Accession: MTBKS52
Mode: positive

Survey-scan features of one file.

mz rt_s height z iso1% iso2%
613.140 98 1.1e1 - - -
123.043 99 3.3e1 - - -
228.960 100 3.8e1 - - -
673.169 100 3.5e1 - - -
158.958 101 3.9e1 - - -
568.132 101 1.4e1 - - -
337.589 103 3.3e1 - - -
141.958 105 4.5e1 - - -
143.029 105 1.9e1 - - -
127.038 105 2.4e1 - - -
187.104 106 1.6e1 - - -
158.960 106 4.8e1 - - -
139.008 106 1.4e1 - - -
148.056 107 1.7e1 - - -
166.058 108 6.0e1 1 12 -
696.065 108 6.9e1 - - -
323.581 108 3.5e1 - - -
278.568 108 1.8e1 - - -
313.561 109 3.4e1 - - -
113.028 109 2.8e1 - - -
148.063 110 1.3e1 - - -
113.032 111 5.8e1 - - -
130.964 111 2.6e1 - - -
524.195 112 2.2e1 - - -
538.125 113 5.6e1 - - -
119.048 113 3.9e1 1 8 -
308.575 113 2.8e1 - - -
409.080 113 3.9e1 - - -
219.134 113 3.6e1 - - -
217.950 113 3.0e1 - - -
289.968 114 6.7e1 - - -
299.062 114 1.1e1 - - -
241.150 115 4.6e1 - - -
260.158 115 2.5e1 - - -
142.044 115 1.7e1 - - -
169.013 116 4.0e1 - - -
189.120 116 2.6e1 - - -
636.069 117 1.2e1 - - -
462.255 118 3.5e1 - - -
130.050 118 1.7e1 - - -
121.061 119 3.0e1 - - -
241.153 120 3.7e1 - - -
141.957 121 4.5e1 - - -
116.069 122 3.8e1 - - -
133.102 123 6.1e1 - - -
288.201 123 2.5e1 - - -
127.036 123 1.2e1 - - -
317.175 127 1.1e1 - - -
230.152 130 1.3e1 - - -
123.043 130 1.9e1 - - -
128.950 131 3.5e1 - - -
166.084 132 1.4e1 - - -
420.096 133 7.2e1 - - -
114.967 133 1.6e1 - - -
150.053 134 4.9e1 - - -
157.996 134 1.2e1 - - -
351.093 136 3.6e1 - - -
143.953 136 1.2e1 - - -
335.124 136 5.2e1 - - -
151.097 136 1.6e1 - - -
186.952 138 2.0e1 - - -
538.121 139 3.3e1 - - -
120.077 139 1.2e1 - - -
189.118 140 5.6e1 - - -
141.954 140 4.2e1 - - -
130.964 141 3.8e1 1 17 -
114.972 142 1.7e1 - - -
179.046 142 2.6e1 - - -
115.963 142 1.1e1 - - -
203.054 143 3.6e1 - - -
143.032 143 1.3e1 - - -
243.039 143 3.2e1 - - -
314.175 143 2.1e1 - - -
175.051 143 1.3e1 - - -
162.026 143 1.1e1 - - -
112.953 143 1.1e1 - - -
217.151 144 5.0e1 - - -
120.079 144 1.5e1 - - -
128.948 145 4.2e1 - - -
121.082 146 1.9e1 - - -
103.071 146 1.2e1 - - -
143.065 147 2.5e1 - - -
100.510 147 1.1e1 - - -
169.046 147 3.5e1 - - -
114.967 148 1.7e1 - - -
111.015 148 1.5e1 - - -
141.957 148 3.6e1 - - -
138.056 148 1.4e1 - - -
113.962 149 5.3e1 - - -
115.963 150 1.4e1 - - -
145.929 150 1.4e1 - - -
116.067 151 2.5e1 - - -
131.047 153 4.8e1 - - -
103.051 153 4.1e1 - - -
168.080 153 1.1e1 - - -
338.091 154 5.4e1 - - -
107.049 154 1.7e1 - - -
137.058 155 7.0e1 - - -
338.097 157 5.2e1 - - -
745.373 157 1.7e1 - - -
404.138 159 7.3e1 - - -
155.033 159 2.8e1 - - -
145.928 160 1.3e1 - - -
195.118 160 4.8e1 - - -
165.052 160 2.9e1 - - -
227.101 160 2.1e1 - - -
492.125 162 3.1e1 - - -
405.156 163 4.2e1 - - -
141.957 164 3.7e1 - - -
279.133 165 3.7e1 - - -
281.142 165 3.3e1 - - -
112.952 165 1.1e1 - - -
286.177 165 1.1e1 - - -
309.093 167 1.3e1 - - -
130.965 168 4.2e1 - - -
260.158 168 2.7e1 - - -
112.963 170 1.6e1 - - -
145.927 170 1.4e1 - - -
157.996 171 1.2e1 - - -
132.101 173 1.9e1 - - -
363.162 175 6.5e1 - - -
159.958 176 1.3e1 - - -
350.064 177 5.6e1 - - -
335.107 177 4.7e1 - - -
342.202 177 1.9e1 - - -
135.102 177 3.1e1 - - -
229.146 178 2.4e1 - - -
186.956 179 2.8e1 - - -
111.982 179 1.1e1 - - -
113.963 179 5.5e1 - - -
111.015 180 1.7e1 - - -
128.949 180 4.5e1 - - -
159.964 182 1.1e1 - - -
206.044 184 2.5e1 - - -
231.170 186 5.5e1 - - -
253.121 186 3.1e1 - - -
434.161 186 1.4e1 - - -
157.079 188 4.7e1 - - -
111.016 188 2.6e1 - - -
135.097 188 1.4e1 - - -
157.997 190 1.4e1 - - -
115.963 190 1.4e1 - - -
209.091 192 2.2e1 - - -
420.140 194 2.2e1 - - -
113.058 194 2.1e1 - - -
484.039 194 1.8e1 - - -
599.139 195 3.4e1 - - -
157.994 195 1.5e1 - - -
112.956 196 1.2e1 - - -
156.963 197 1.3e1 - - -
727.201 197 2.6e1 - - -
339.087 198 1.1e1 - - -
145.927 201 1.9e1 - - -
141.957 202 3.8e1 - - -
128.947 204 4.1e1 - - -
743.193 204 2.0e1 - - -
112.012 204 1.2e1 - - -
111.979 204 1.2e1 - - -
147.043 206 3.1e1 - - -
115.963 206 1.2e1 - - -
182.967 206 1.1e1 - - -
186.953 208 2.8e1 - - -
111.019 208 2.6e1 - - -
157.999 208 1.5e1 - - -
130.964 210 4.6e1 - - -
583.163 210 4.4e1 - - -
128.950 211 4.1e1 - - -
186.959 212 3.0e1 - - -
131.069 212 1.5e1 - - -
111.984 212 1.2e1 - - -
145.927 213 1.4e1 - - -
594.792 213 3.1e1 - - -
127.074 214 3.1e1 - - -
457.107 214 2.5e1 - - -
114.970 214 1.9e1 - - -
130.965 215 4.2e1 - - -
100.508 215 1.3e1 - - -
634.059 216 4.7e1 - - -
581.936 216 2.2e1 - - -
924.621 216 2.1e1 - - -
683.081 216 2.1e1 - - -
629.111 216 1.2e1 - - -
600.109 217 1.9e1 - - -
1215.175 217 6.3e1 - - -
427.143 218 2.6e1 - - -
439.179 218 3.1e1 - - -
112.011 218 1.2e1 - - -
177.051 219 5.9e1 1 22 -
130.157 219 2.6e1 - - -
515.123 219 1.1e1 - - -
186.954 219 2.9e1 - - -
431.099 221 1.6e1 - - -
112.957 221 1.3e1 - - -
521.018 221 1.2e1 - - -
611.145 221 3.5e1 - - -
468.107 221 3.1e1 - - -
147.041 222 3.2e1 - - -
452.165 222 1.9e1 - - -
111.986 222 1.3e1 - - -
773.203 223 5.2e1 - - -
